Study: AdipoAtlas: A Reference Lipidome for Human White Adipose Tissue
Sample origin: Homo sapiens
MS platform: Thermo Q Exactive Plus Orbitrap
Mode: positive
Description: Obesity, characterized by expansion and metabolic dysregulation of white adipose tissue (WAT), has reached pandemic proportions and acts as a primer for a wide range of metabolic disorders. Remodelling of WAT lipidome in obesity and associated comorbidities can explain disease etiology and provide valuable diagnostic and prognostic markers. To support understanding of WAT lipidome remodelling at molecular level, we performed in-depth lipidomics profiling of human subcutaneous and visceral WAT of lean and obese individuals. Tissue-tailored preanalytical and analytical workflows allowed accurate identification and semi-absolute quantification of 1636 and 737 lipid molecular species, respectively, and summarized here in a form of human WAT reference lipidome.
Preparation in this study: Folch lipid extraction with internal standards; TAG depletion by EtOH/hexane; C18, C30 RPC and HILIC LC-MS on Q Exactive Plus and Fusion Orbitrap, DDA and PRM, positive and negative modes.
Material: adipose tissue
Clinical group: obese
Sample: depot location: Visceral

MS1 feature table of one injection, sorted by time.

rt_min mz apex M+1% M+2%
16.41 102.092 2.7e6 - -
16.41 823.525 6.8e5 42 -
16.41 751.571 1.2e6 - -
16.41 764.522 1.2e6 57 -
16.41 732.586 9.3e5 - -
16.41 1435.120 8.0e5 86 44
16.41 121.123 7.4e5 - -
16.41 603.534 5.9e5 38 -
16.44 822.522 1.4e6 - -
16.45 770.509 1.0e6 47 24
16.46 752.575 5.9e5 - -
16.47 159.030 1.1e6 - -
16.47 740.558 4.1e6 46 14
16.47 722.511 3.6e6 41 -
16.47 756.540 1.3e6 - -
16.47 793.592 7.1e5 31 -
16.47 749.530 7.0e5 23 -
16.47 183.136 6.3e5 - -
16.48 141.000 4.0e6 - -
16.48 606.509 3.3e6 39 11
16.48 755.037 7.2e5 32 -
16.49 1464.100 9.3e5 95 -
16.50 792.589 1.4e6 - -
16.50 748.527 1.3e6 - -
16.50 732.597 7.4e5 - -
16.50 732.525 6.0e5 - -
16.51 144.982 6.0e6 - -
16.51 766.574 2.9e6 48 -
16.51 782.605 9.6e5 - -
16.52 149.023 1.7e6 - -
16.52 780.045 9.8e5 - -
16.53 141.000 4.4e6 - -
16.53 118.065 2.3e6 - -
16.53 214.095 1.3e6 - -
16.54 160.023 6.5e5 - -
16.56 146.980 2.7e6 - -
16.57 627.534 4.7e6 46 12
16.57 102.092 3.4e6 - -
16.57 904.590 2.6e6 51 20
16.57 887.563 1.7e6 53 18
16.57 872.538 1.3e6 - -
16.57 779.543 1.1e6 - -
16.57 820.524 1.1e6 42 -
16.57 909.545 7.8e5 61 -
16.57 700.572 6.8e5 43 -
16.57 195.640 5.8e5 - -
16.58 830.566 3.2e6 52 12
16.59 159.011 1.8e6 - -
16.59 805.052 6.3e5 - -
16.60 214.095 1.2e6 - -
16.60 177.055 1.7e6 - -
16.60 873.541 7.6e5 - -
16.60 718.594 7.3e5 - -
16.62 141.000 4.3e6 - -
16.62 214.084 1.3e6 - -
16.62 792.551 8.8e5 94 -
16.66 728.559 6.6e5 48 -
16.66 717.590 1.6e6 - -
16.66 578.512 1.2e6 39 -
16.66 361.273 1.1e6 - -
16.66 556.303 5.8e5 - -
16.67 768.591 6.5e5 64 -
16.68 834.600 2.9e6 53 14
16.68 574.314 1.1e6 - -
16.68 698.511 8.8e5 - -
16.68 782.606 6.0e5 - -
16.69 690.506 1.1e6 52 -
16.69 1336.073 6.5e5 74 25
16.69 759.523 6.2e5 - -
16.70 214.095 1.2e6 - -
16.72 144.982 4.4e6 - -
16.73 524.504 9.6e5 - -
16.73 758.523 1.5e6 - -
16.74 740.522 4.1e6 - -
16.74 766.537 1.9e6 50 -
16.74 189.640 1.5e6 - -
16.74 1159.332 9.3e5 - -
16.74 758.625 8.5e5 57 -
16.74 784.620 7.1e5 54 -
16.75 787.593 3.2e6 - -
16.75 125.000 8.8e5 - -
16.76 100.076 5.8e6 - -
16.77 1160.335 7.9e5 - -
16.77 189.891 6.8e5 - -
16.77 1463.151 5.9e5 - -
16.78 144.982 4.8e6 - -
16.78 632.525 2.7e6 40 19
16.78 741.526 1.8e6 - -
16.78 759.601 1.1e6 40 -
16.78 816.590 1.0e6 - -
16.79 790.574 4.4e6 53 16
16.79 610.184 1.1e6 35 35
16.79 770.061 8.5e5 55 -
16.79 788.597 6.6e5 - -
16.80 1159.834 1.1e6 - -
16.83 769.559 9.9e5 - -
16.83 398.762 7.7e5 - -
16.84 141.000 4.7e6 - -
16.85 125.000 8.2e5 - -
16.85 184.073 5.5e6 - -
16.85 817.591 6.0e5 - -
16.87 144.982 5.4e6 - -
16.87 102.092 4.5e6 8 -
16.89 848.538 2.9e6 - -
16.89 781.052 2.8e6 16 -
16.89 727.572 2.2e6 35 -
16.89 797.527 1.1e6 36 -
16.90 102.092 3.8e6 - -
16.91 141.000 4.1e6 - -
16.91 214.095 1.3e6 - -
16.91 160.023 6.9e5 - -
16.92 146.980 2.9e6 - -
16.92 177.055 1.9e6 - -
16.92 796.524 1.9e6 - -
16.92 149.023 1.7e6 - -
16.92 793.558 1.3e6 92 -
16.92 337.273 7.8e5 - -
16.92 550.314 7.6e5 34 -
16.93 717.526 1.8e6 - -
16.93 849.542 1.4e6 - -
16.94 159.011 1.8e6 - -
16.94 782.555 1.0e6 - -
16.95 214.094 8.9e5 - -
16.96 118.065 2.0e6 - -
16.97 716.522 4.0e6 - -
16.97 102.092 4.0e6 - -
16.97 496.444 2.0e6 - -
16.97 149.023 1.8e6 - -
16.97 758.540 9.6e5 - -
16.98 535.433 2.9e6 34 6
16.98 530.478 4.8e6 - -
16.98 214.084 1.3e6 - -
16.98 778.072 8.5e5 124 -
16.98 770.508 5.9e5 54 -
16.99 495.440 6.0e6 - -
16.99 742.537 2.6e6 49 -
16.99 577.423 9.5e5 35 -
16.99 797.588 7.6e5 - -
17.00 748.527 4.5e6 53 14
17.01 531.481 1.8e6 - -
17.03 141.000 3.6e6 - -
17.03 257.211 1.1e6 23 -
17.03 753.646 6.4e5 - -
17.04 562.452 2.3e6 22 -
17.04 818.605 1.9e6 46 16
17.04 774.542 1.3e6 57 18
17.05 690.543 5.0e6 - -
17.05 739.571 9.7e5 47 -
17.07 756.622 5.1e6 - -
17.07 285.242 2.2e6 20 -
17.07 722.560 1.2e6 - -
17.07 339.289 9.1e5 - -
17.07 125.986 8.1e5 - -
17.07 708.511 6.9e5 57 -
17.07 822.540 6.8e5 - -
17.08 844.585 7.6e5 - -
17.10 691.546 2.0e6 26 -
17.10 539.467 1.5e6 - -
17.10 685.435 1.0e6 49 -
17.10 125.000 7.1e5 - -
17.10 188.401 7.0e5 - -
17.10 121.122 6.5e5 - -
17.11 791.080 8.8e5 76 -
17.12 141.000 3.9e6 - -
17.12 214.084 1.5e6 - -
17.12 160.023 7.3e5 - -
17.13 311.258 3.2e6 - -
17.13 777.601 1.9e6 - -
17.13 558.500 1.7e6 - -
17.13 549.478 1.1e6 14 -
17.13 782.075 6.3e5 - -
17.14 522.524 1.7e6 34 -
17.14 774.589 1.5e6 - -
17.14 776.096 8.9e5 - -
17.14 757.624 6.9e5 16 -
17.14 540.470 6.5e5 - -
17.14 784.546 6.3e5 - -
17.15 212.074 2.1e6 - -
17.15 118.065 2.1e6 - -
17.15 843.581 1.7e6 - -
17.16 141.000 4.4e6 - -
17.16 159.030 1.1e6 - -
17.17 102.092 2.5e6 - -
17.17 312.261 7.7e5 - -
17.17 718.564 1.4e6 - -
17.18 548.475 4.3e6 - -
17.18 769.582 2.0e6 - -
17.18 768.552 1.7e6 - -
17.18 565.482 1.3e6 45 -
17.18 313.273 1.1e6 26 -
17.18 790.560 9.5e5 - -
17.19 822.600 6.0e5 - -
17.20 874.553 7.9e5 - -
17.21 748.575 1.9e6 20 -
17.21 283.226 1.4e6 - -
17.21 815.575 1.1e6 28 -
17.21 804.529 7.3e5 - -
17.22 789.559 3.3e6 - -
17.22 738.540 1.3e6 - -
17.22 769.556 5.9e5 - -
17.23 146.980 3.2e6 - -
17.23 214.084 1.2e6 - -
17.24 214.095 1.2e6 - -
17.25 814.571 1.9e6 - -
17.26 159.011 1.8e6 - -
17.26 160.023 6.7e5 - -
17.29 149.023 1.8e6 - -
17.29 711.566 1.0e6 53 16
17.30 603.438 1.9e6 43 10
17.30 796.584 2.9e6 51 -
17.30 744.590 1.0e6 - -
17.33 214.095 1.2e6 - -
17.34 159.011 1.8e6 - -
17.35 184.073 2.8e6 - -
17.35 692.558 2.1e6 47 -
17.35 285.242 1.5e6 - -
17.35 658.540 9.6e5 52 13
17.36 746.509 4.4e6 44 12
17.36 674.511 2.1e6 46 14
17.36 337.273 1.7e6 22 -
17.36 773.528 1.0e6 - -
17.36 745.594 8.6e5 35 28
17.37 141.000 3.9e6 - -
17.37 149.023 1.8e6 - -
17.40 184.073 2.5e6 - -
17.41 772.524 1.8e6 - -
17.42 102.092 3.2e6 - -
17.42 591.498 2.0e6 36 10
17.43 718.574 5.6e6 50 -
17.43 214.084 1.4e6 - -
17.43 629.454 1.8e6 - -
17.44 159.030 9.2e5 - -
17.46 141.000 4.2e6 - -
17.47 232.119 9.4e5 - -
17.48 790.571 5.2e6 50 -
17.48 184.073 2.8e6 - -
17.48 159.011 1.8e6 - -
17.48 816.587 1.6e6 58 -
17.48 1150.992 1.3e6 66 30
17.48 798.600 1.2e6 66 -
17.48 630.457 8.3e5 - -
17.48 776.558 8.3e5 - -
17.48 740.556 6.1e5 48 -
17.49 1098.013 1.4e6 93 38
17.49 780.529 9.2e5 66 -
17.49 562.508 6.4e5 - -
17.50 214.084 1.5e6 - -
17.52 561.504 3.5e6 - -
17.52 146.980 3.2e6 - -
17.52 576.475 1.2e6 35 -
17.52 794.567 1.1e6 - -
17.52 832.543 9.4e5 - -
17.53 177.055 2.0e6 - -
17.53 832.582 1.2e6 - -
17.53 821.624 7.3e5 - -
17.56 836.614 1.9e6 - -
17.56 159.030 1.1e6 - -
17.59 214.095 1.3e6 - -
17.60 184.073 2.1e6 - -
17.60 820.621 1.1e6 - -
17.60 1128.023 7.5e5 85 34
17.61 102.092 3.7e6 - -
17.61 722.509 3.1e6 44 -
17.61 640.499 2.4e6 - -
17.61 780.589 2.0e6 58 14
17.61 114.092 1.5e6 - -
17.61 856.582 1.5e6 55 17
17.61 748.524 1.0e6 50 -
17.61 606.485 8.4e5 46 -
17.61 1158.034 8.2e5 - -
17.61 586.517 6.9e5 - -
17.61 600.506 6.4e5 - -
17.61 544.303 6.1e5 36 -
17.61 833.585 6.1e5 - -
17.62 655.469 8.8e5 57 -
17.62 118.065 2.2e6 - -
17.62 215.089 1.8e6 - -
17.62 103.956 1.1e6 - -
17.63 141.000 4.6e6 - -
17.63 184.073 1.5e6 - -
17.64 177.055 2.0e6 17 -
17.64 1159.037 6.3e5 - -
17.65 639.495 5.1e6 - -
17.65 564.535 1.3e6 - -
17.66 635.543 6.0e6 24 -
17.66 617.513 1.5e6 - -
17.66 599.503 1.3e6 - -
17.66 509.456 6.9e5 - -
17.66 641.502 5.9e5 - -
17.68 753.587 3.0e6 46 -
17.68 158.154 9.0e5 - -
17.68 747.599 7.6e5 19 -
17.70 141.000 4.5e6 - -
17.70 118.065 2.1e6 - -
17.73 756.551 5.0e6 49 -
17.73 761.620 8.7e5 - -
17.75 761.621 1.2e6 - -
17.75 535.472 1.1e6 39 -
17.75 571.512 8.1e5 37 -
17.77 570.509 2.2e6 - -
17.77 738.542 1.6e6 - -
17.77 591.498 1.1e6 34 -
17.77 757.593 1.0e6 35 -
17.77 784.640 8.2e5 - -
17.78 760.613 2.5e6 - -
17.78 798.540 1.3e6 - -
17.78 704.558 1.3e6 - -
17.78 684.203 1.2e6 - -
17.78 1469.133 8.9e5 41 -
17.78 761.634 7.0e5 - -
17.78 1149.849 7.0e5 36 -
17.79 792.552 1.2e6 47 -
17.79 760.528 8.0e5 41 -
17.80 141.000 4.0e6 - -
17.80 783.636 1.8e6 - -
17.80 735.605 6.6e5 - -
17.81 760.621 3.6e6 43 -
17.81 764.596 2.3e6 15 -
17.81 760.631 1.8e6 - -
17.81 118.065 1.7e6 - -
17.81 730.573 1.0e6 - -
17.81 190.395 7.7e5 - -
17.81 739.546 7.5e5 - -
17.81 685.203 7.1e5 - -
17.81 786.637 6.9e5 - -
17.81 790.611 6.5e5 - -
17.81 552.329 5.9e5 - -
17.81 738.580 5.8e5 - -
17.82 759.068 6.2e5 - -
17.83 772.077 9.7e5 - -
17.83 1468.129 8.4e5 - -
17.84 734.603 8.3e5 - -
17.85 751.546 1.8e6 - -
17.85 190.144 1.8e6 13 -
17.85 125.000 1.4e6 - -
17.85 734.534 1.2e6 - -
17.85 339.289 8.0e5 - -
17.85 786.561 7.1e5 - -
17.85 399.769 6.6e5 61 -
17.85 185.077 6.2e5 - -
17.86 770.060 7.3e5 - -
17.86 1162.355 5.8e5 161 -
17.87 771.575 1.0e6 - -
17.87 118.065 1.9e6 - -
17.87 214.084 1.4e6 - -
17.87 760.538 1.4e6 - -
17.90 214.085 1.1e6 - -
17.90 232.119 8.5e5 - -
17.91 214.084 1.4e6 - -
17.93 574.314 7.8e5 - -
17.93 215.096 6.0e5 - -
17.94 809.652 1.3e6 - -
17.94 734.603 6.5e5 - -
17.94 813.609 2.1e6 - -
17.95 118.065 1.9e6 - -
17.95 783.068 1.3e6 - -
17.95 214.095 1.2e6 - -
17.95 550.628 7.8e5 - -
17.97 144.982 4.7e6 - -
17.98 758.624 4.2e6 30 -
17.98 784.571 1.8e6 - -
17.98 540.535 9.9e5 44 -
17.98 714.542 7.1e5 - -
18.00 807.574 8.4e5 98 -
18.00 561.487 6.1e5 - -
18.01 832.582 5.7e6 52 -
18.01 144.982 5.5e6 - -
18.01 744.553 5.4e6 41 -
18.01 836.616 5.0e6 53 -
18.01 658.540 3.6e6 - -
18.01 796.621 2.4e6 42 -
18.01 596.525 2.2e6 - -
18.01 746.570 1.3e6 - -
18.01 740.520 1.1e6 38 -
18.01 851.557 7.7e5 29 -
18.01 706.574 7.0e5 - -
18.02 779.603 6.2e5 - -
18.02 799.544 6.2e5 39 -
18.03 159.011 2.0e6 9 -
18.04 684.556 1.1e6 49 10
18.05 622.540 1.2e6 45 13
18.06 813.619 4.3e6 26 5
18.06 102.092 4.0e6 - -
18.06 738.543 1.8e6 - -
18.06 659.544 1.5e6 - -
18.06 850.554 1.4e6 - -
18.06 597.528 1.0e6 - -
18.06 720.544 8.8e5 - -
18.06 810.653 8.0e5 - -
18.06 660.557 7.8e5 - -
18.06 663.496 7.5e5 41 -
18.06 747.573 6.6e5 - -
18.07 118.065 2.0e6 - -
18.09 796.076 1.2e6 24 -
18.09 739.546 8.6e5 - -
18.09 834.598 7.2e5 - -
18.09 786.570 6.1e5 - -
18.10 149.023 2.0e6 - -
18.10 125.986 8.1e5 - -
18.13 790.535 1.3e6 60 -
